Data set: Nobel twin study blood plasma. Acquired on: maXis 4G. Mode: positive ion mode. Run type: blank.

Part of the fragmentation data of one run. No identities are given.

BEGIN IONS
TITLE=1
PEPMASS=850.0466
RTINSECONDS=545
807.997 100
850.051 22
184.073 16
319.924 16
441.187 15
236.963 14
299.931 13
162.969 12
563.980 12
490.953 12
732.137 12
212.913 12
809.002 12
637.330 11
176.078 10
263.154 10
145.027 10
238.987 10
324.928 10
431.951 10
237.093 9
808.908 9
595.846 9
783.028 9
286.900 9
401.242 9
371.769 9
684.027 9
510.657 8
554.954 8
185.947 8
214.004 8
245.946 8
197.085 8
174.005 8
234.965 8
END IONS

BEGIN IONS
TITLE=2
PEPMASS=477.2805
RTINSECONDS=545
477.283 100
297.084 8
225.045 6
299.065 6
177.123 5
437.187 5
355.671 5
439.198 4
475.321 4
240.102 4
181.041 4
241.129 4
204.111 4
375.070 3
184.070 3
271.832 3
475.753 3
311.127 3
329.186 3
149.049 3
309.239 3
371.218 3
441.151 3
441.184 3
444.205 3
475.217 3
109.096 3
268.069 3
335.078 3
80.947 2
216.963 2
259.033 2
308.002 2
310.202 2
399.160 2
423.252 2
END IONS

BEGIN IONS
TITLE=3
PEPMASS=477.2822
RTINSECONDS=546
477.283 100
223.062 10
207.036 4
297.085 4
437.159 3
209.019 3
95.087 2
345.320 2
392.923 2
276.139 2
392.067 2
395.071 2
418.112 2
175.189 2
371.108 2
389.828 2
416.210 2
363.124 2
227.086 2
179.069 2
299.358 2
419.276 2
196.040 2
257.050 2
184.963 2
334.148 2
461.345 2
149.047 1
225.043 1
228.960 1
261.824 1
300.972 1
373.219 1
191.002 1
125.059 1
132.965 1
END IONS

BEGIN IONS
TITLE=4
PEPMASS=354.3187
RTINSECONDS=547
313.290 100
354.319 89
331.299 87
332.305 40
293.207 34
77.004 29
294.271 23
237.070 22
304.110 22
99.971 21
137.028 21
138.138 20
136.084 20
127.060 19
97.100 19
179.026 19
253.863 19
287.189 19
147.083 18
187.131 18
254.912 18
309.942 18
310.218 18
333.305 17
296.288 17
326.865 17
147.007 16
252.271 16
287.142 16
331.346 16
150.164 16
225.277 16
173.000 15
98.104 14
295.051 14
231.145 14
END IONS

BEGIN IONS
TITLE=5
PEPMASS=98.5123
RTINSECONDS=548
97.011 100
96.010 72
88.003 69
87.006 68
88.026 15
85.023 14
94.029 14
END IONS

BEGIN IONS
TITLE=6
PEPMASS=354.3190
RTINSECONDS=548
331.304 100
313.298 37
77.006 36
354.323 31
99.065 27
218.953 24
328.118 18
232.991 18
153.053 17
333.306 17
281.929 16
97.101 16
221.024 15
79.021 15
179.881 14
75.025 14
163.115 14
249.111 13
349.299 13
101.058 13
95.018 13
139.073 13
209.088 13
217.199 13
332.308 13
85.047 12
295.228 12
296.826 12
231.145 11
274.112 11
313.254 11
335.139 11
316.015 11
172.082 10
195.141 10
267.170 10
END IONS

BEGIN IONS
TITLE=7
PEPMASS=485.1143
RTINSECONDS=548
485.114 100
174.953 18
300.082 18
150.933 17
288.027 16
447.239 16
419.306 16
198.947 16
339.118 16
259.306 15
481.307 15
327.115 14
464.483 14
137.130 14
447.162 14
270.987 14
445.232 14
171.010 13
265.052 13
445.146 13
191.001 12
186.908 12
215.018 12
388.276 12
225.048 12
171.068 11
251.090 11
245.079 11
259.013 11
305.095 11
382.152 11
437.211 11
195.052 10
77.007 10
205.103 10
345.181 10
END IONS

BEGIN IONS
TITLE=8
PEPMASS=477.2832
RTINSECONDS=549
477.284 100
299.060 14
223.065 11
225.044 11
297.076 9
80.946 6
250.852 6
279.989 6
475.251 6
222.016 6
90.976 5
437.159 5
121.036 5
123.080 5
172.203 5
244.089 5
250.933 5
437.243 5
150.992 5
163.909 5
365.154 5
97.102 5
114.953 5
269.070 5
270.172 5
150.972 5
286.028 4
401.239 4
426.832 4
441.232 4
168.940 4
132.964 4
203.920 4
207.030 4
257.054 4
437.950 4
END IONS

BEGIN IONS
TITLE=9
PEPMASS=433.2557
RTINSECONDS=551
433.256 100
366.160 6
184.077 6
409.282 5
265.096 5
194.993 4
431.287 4
165.038 4
409.174 4
181.021 4
358.365 4
172.991 4
333.001 4
407.253 4
424.029 4
396.998 4
410.304 4
157.001 3
384.153 3
251.115 3
350.892 3
151.988 3
186.999 3
431.231 3
213.188 3
83.087 3
168.978 3
183.067 3
331.214 3
312.945 3
387.226 3
135.042 3
173.039 3
182.976 3
184.977 3
214.992 3
END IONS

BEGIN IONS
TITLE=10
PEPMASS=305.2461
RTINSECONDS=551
305.246 100
199.990 12
171.016 11
178.983 10
262.085 10
186.971 10
135.115 9
138.993 9
157.016 9
154.969 8
243.243 8
155.022 8
183.087 8
194.049 8
272.947 8
233.060 8
172.145 7
176.954 7
303.212 7
123.118 7
137.009 7
223.122 7
239.052 7
263.131 7
187.029 6
214.989 5
192.977 5
281.114 4
201.019 3
END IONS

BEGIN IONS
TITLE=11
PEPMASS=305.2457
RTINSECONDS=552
216.871 100
116.002 94
257.011 84
239.940 73
116.975 71
261.052 69
240.931 67
199.059 65
163.026 61
224.840 61
303.219 61
91.058 57
218.863 51
149.013 47
END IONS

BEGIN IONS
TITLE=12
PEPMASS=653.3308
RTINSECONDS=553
607.326 100
608.326 43
653.330 37
609.324 8
END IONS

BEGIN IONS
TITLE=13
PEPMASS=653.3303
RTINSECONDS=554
607.324 100
653.330 46
608.324 34
609.331 7
END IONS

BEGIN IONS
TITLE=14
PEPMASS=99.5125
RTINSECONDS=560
97.008 100
88.005 83
87.004 50
98.006 50
96.009 43
77.997 15
88.085 8
END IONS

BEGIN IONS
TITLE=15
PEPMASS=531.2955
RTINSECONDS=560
177.129 100
207.104 85
121.064 60
263.166 42
87.043 27
178.132 26
163.076 16
209.957 15
240.054 14
358.766 14
433.225 14
219.146 14
197.055 13
362.919 12
184.045 10
300.917 10
308.111 10
171.117 10
432.303 10
464.105 10
122.073 9
148.935 9
155.107 9
208.104 9
218.089 9
323.237 9
477.176 9
183.972 9
463.267 9
164.083 8
321.070 8
341.270 8
400.229 8
468.467 8
342.937 8
507.015 8
END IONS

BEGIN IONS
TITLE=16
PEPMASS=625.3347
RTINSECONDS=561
625.335 100
597.340 18
622.030 18
623.319 14
598.344 7
623.027 7
569.275 6
525.244 3
540.000 2
599.346 2
570.267 2
267.942 2
197.080 2
245.937 1
170.968 1
289.944 1
247.930 1
269.940 1
225.934 1
413.982 1
373.205 1
227.927 1
393.967 1
417.196 1
331.948 1
558.008 1
610.313 1
END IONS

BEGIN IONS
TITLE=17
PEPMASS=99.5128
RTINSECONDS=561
97.010 100
88.006 56
77.999 51
87.004 50
87.049 17
88.024 17
98.009 16
79.001 15
96.010 11
END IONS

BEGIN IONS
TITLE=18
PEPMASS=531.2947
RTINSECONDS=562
207.102 100
177.126 86
208.107 58
263.168 38
121.065 35
161.102 28
178.129 17
227.959 14
257.164 13
189.954 11
446.217 11
225.105 11
230.962 11
299.200 11
420.164 11
364.248 10
264.168 10
240.130 10
421.319 10
239.114 10
246.070 10
356.947 10
251.082 9
157.012 9
220.962 9
385.346 9
476.279 9
213.048 9
411.313 9
514.304 9
219.148 9
145.016 8
514.053 8
404.064 8
265.172 8
320.113 8
END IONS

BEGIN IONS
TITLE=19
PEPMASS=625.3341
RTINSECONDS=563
625.335 100
622.028 40
623.320 24
597.339 15
623.035 15
569.275 4
598.340 4
393.973 3
558.022 2
225.927 2
540.016 2
331.953 2
599.342 2
595.332 2
417.181 2
266.928 2
477.984 2
END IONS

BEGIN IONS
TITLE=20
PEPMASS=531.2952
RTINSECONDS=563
121.065 100
177.128 83
87.044 82
157.089 66
178.973 66
207.097 66
447.250 62
333.950 57
494.592 55
162.118 54
172.996 52
198.967 51
204.933 51
141.992 49
239.241 49
310.070 49
208.111 46
208.971 46
241.138 46
267.930 46
300.084 46
357.441 46
408.287 45
250.149 44
279.156 44
462.935 44
502.141 41
164.080 40
336.072 40
371.251 40
141.091 39
224.103 39
229.003 39
236.970 39
314.164 39
388.281 39
END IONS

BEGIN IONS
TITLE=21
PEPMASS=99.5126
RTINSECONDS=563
87.004 100
97.011 99
88.005 70
96.010 55
98.010 37
79.019 32
79.998 22
88.022 20
89.002 20
END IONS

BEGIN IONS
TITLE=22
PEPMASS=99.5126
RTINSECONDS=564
97.008 100
87.004 56
88.004 45
96.010 29
97.027 16
89.003 14
78.997 13
END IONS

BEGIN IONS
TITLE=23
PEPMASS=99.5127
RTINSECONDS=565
88.005 100
87.004 73
97.011 58
96.010 41
78.999 28
98.009 28
89.002 28
88.025 16
92.951 15
76.017 15
83.995 13
END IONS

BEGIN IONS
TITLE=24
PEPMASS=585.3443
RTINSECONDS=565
177.127 100
217.123 91
263.165 88
161.060 48
261.147 20
207.099 20
161.094 18
218.126 17
178.130 16
269.060 16
449.091 16
264.165 16
264.847 14
233.166 13
307.266 13
218.097 13
229.974 12
77.006 11
121.065 11
145.002 11
425.512 10
434.004 10
368.755 10
147.090 9
151.078 9
221.113 9
249.004 9
429.312 9
459.145 9
79.055 9
117.068 9
166.998 9
177.091 9
219.132 9
283.029 9
413.794 9
END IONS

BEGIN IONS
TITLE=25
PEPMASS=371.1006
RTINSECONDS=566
331.307 100
95.016 69
369.271 58
139.006 35
77.005 34
96.018 34
355.066 33
356.074 33
179.065 31
93.069 27
324.331 25
359.283 25
362.006 24
313.290 22
332.309 22
113.075 22
353.283 22
119.049 21
89.041 20
131.092 20
312.162 20
342.761 20
360.797 20
365.075 20
203.141 19
361.190 19
192.966 19
197.189 19
268.999 19
288.065 19
357.070 19
85.104 18
99.062 18
175.147 18
265.081 18
368.286 18
END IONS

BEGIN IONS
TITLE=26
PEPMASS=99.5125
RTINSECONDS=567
97.010 100
87.004 29
88.004 22
98.009 13
96.012 12
83.996 8
79.017 8
78.998 6
82.995 6
END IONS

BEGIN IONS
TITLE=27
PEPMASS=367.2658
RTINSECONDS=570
367.262 100
239.118 15
365.165 13
327.170 13
208.994 13
365.303 12
271.082 12
199.033 11
221.043 11
133.977 11
191.002 11
351.260 11
135.046 10
346.226 10
145.015 10
328.084 10
335.250 10
230.145 9
80.949 9
238.110 9
285.058 9
365.100 9
169.159 8
365.204 8
197.011 8
274.343 8
121.012 8
154.006 7
171.028 7
171.117 7
196.839 7
191.106 7
77.004 7
268.971 6
307.215 6
327.971 6
END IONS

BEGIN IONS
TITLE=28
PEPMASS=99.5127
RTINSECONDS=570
87.006 100
96.012 73
88.020 37
97.014 35
88.004 24
82.046 23
89.002 22
78.003 22
90.941 17
END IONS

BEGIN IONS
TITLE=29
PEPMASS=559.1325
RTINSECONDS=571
559.134 100
454.198 20
401.243 18
253.179 16
126.045 16
543.147 16
225.060 15
345.176 15
291.064 15
95.050 14
80.948 14
367.685 14
203.107 13
155.008 13
427.262 13
519.742 12
77.004 12
187.029 12
434.719 12
281.068 12
517.231 12
542.041 12
187.132 11
190.023 11
473.269 11
262.252 11
451.799 11
521.063 11
535.215 11
215.063 11
385.284 11
535.771 11
539.319 11
191.110 10
210.035 10
239.165 10
END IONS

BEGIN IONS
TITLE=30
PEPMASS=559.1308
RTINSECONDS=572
559.134 100
131.053 15
253.105 14
266.151 11
199.027 10
149.096 10
197.999 10
355.045 10
493.926 10
439.198 9
539.303 9
257.033 9
200.027 8
399.164 8
521.058 8
534.020 8
309.196 8
225.111 8
248.922 8
281.129 7
381.261 7
467.131 7
117.074 7
343.223 7
496.902 7
224.930 7
264.031 7
309.073 7
522.052 7
524.780 7
76.926 7
475.247 7
514.813 7
112.072 7
109.028 6
153.979 6
END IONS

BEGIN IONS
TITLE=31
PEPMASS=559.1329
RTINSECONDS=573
559.133 100
195.097 20
356.875 14
471.272 13
260.176 13
121.028 12
223.066 11
516.005 11
472.269 11
492.261 11
155.964 10
297.054 10
557.291 10
371.098 10
520.006 10
134.962 10
268.993 10
100.113 9
226.052 9
305.237 9
397.195 9
183.079 9
305.900 9
172.922 9
200.100 9
262.935 9
325.148 9
480.020 9
517.142 9
165.161 8
189.044 8
512.082 8
85.104 8
223.106 8
279.118 8
358.068 8
END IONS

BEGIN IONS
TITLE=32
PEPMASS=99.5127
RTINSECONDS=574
97.010 100
96.011 80
87.004 78
88.006 36
98.006 25
89.000 9
86.975 8
90.947 7
79.020 7
97.068 5
END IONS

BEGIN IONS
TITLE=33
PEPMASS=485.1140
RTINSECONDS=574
485.117 100
225.061 10
319.226 10
322.013 10
357.976 10
313.159 10
286.156 9
189.044 9
299.069 9
167.058 8
228.036 8
295.103 8
296.980 8
350.192 7
181.057 7
210.093 7
226.070 7
234.007 7
304.110 7
188.916 7
197.921 7
301.085 7
318.997 7
426.228 7
209.033 6
349.249 6
350.255 6
459.295 6
463.281 6
90.976 6
112.076 6
354.875 6
358.160 6
480.266 6
89.056 6
114.952 6
END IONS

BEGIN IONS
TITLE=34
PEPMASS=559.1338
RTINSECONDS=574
559.137 100
373.101 22
535.006 17
184.076 17
328.142 14
357.067 14
305.241 13
358.176 13
198.046 12
228.952 12
304.135 12
557.561 12
378.313 12
97.063 11
378.270 11
503.255 11
521.568 11
102.951 11
268.850 11
111.006 11
238.948 11
263.254 11
123.044 10
281.141 10
315.101 10
522.874 10
235.170 10
236.899 10
498.241 10
229.952 10
234.121 10
413.246 10
415.186 10
203.105 9
301.035 9
354.197 9
END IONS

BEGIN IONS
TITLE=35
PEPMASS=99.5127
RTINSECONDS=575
97.010 100
87.004 50
88.003 48
78.999 35
96.007 33
98.009 22
84.002 7
END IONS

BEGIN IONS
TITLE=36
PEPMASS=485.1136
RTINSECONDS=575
485.117 100
226.041 8
225.048 6
373.103 6
225.076 5
210.015 5
307.211 5
435.216 5
187.910 5
184.978 5
105.071 5
217.078 5
357.792 5
196.953 5
299.049 5
329.240 5
209.074 4
442.194 4
443.724 4
460.193 4
140.985 4
202.102 4
267.035 4
307.134 4
310.181 4
400.846 4
447.397 4
201.005 4
355.256 4
412.199 4
482.283 4
151.012 4
235.026 4
323.143 4
185.913 4
226.920 4
END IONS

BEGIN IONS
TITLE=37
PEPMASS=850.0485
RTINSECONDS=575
807.992 100
850.049 40
184.072 32
809.007 19
810.004 15
807.917 13
344.146 13
359.936 13
675.997 11
359.780 10
155.113 7
603.580 7
125.094 6
237.949 6
379.959 6
555.006 6
723.970 6
336.934 6
542.644 6
96.091 6
235.976 6
371.227 6
521.663 6
544.278 6
637.341 6
710.749 6
210.900 6
295.034 6
367.137 6
469.226 6
471.770 6
508.225 6
525.782 6
595.138 6
685.466 6
199.094 6
END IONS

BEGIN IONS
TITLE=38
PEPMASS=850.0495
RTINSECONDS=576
807.999 100
809.023 14
675.984 11
503.270 6
370.444 4
625.924 4
172.898 4
335.698 4
766.954 4
END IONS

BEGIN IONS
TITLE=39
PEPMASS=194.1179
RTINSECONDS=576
194.119 100
135.044 17
156.954 14
109.109 13
145.104 10
160.937 10
170.912 10
93.075 10
131.949 9
186.950 9
123.079 9
135.025 9
159.009 9
178.993 8
158.961 8
84.937 7
154.971 5
END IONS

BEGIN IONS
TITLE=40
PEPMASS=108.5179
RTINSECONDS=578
87.004 100
96.010 70
98.014 70
95.012 42
86.007 36
97.011 29
77.999 13
89.008 11
92.945 9
90.905 7
95.034 5
END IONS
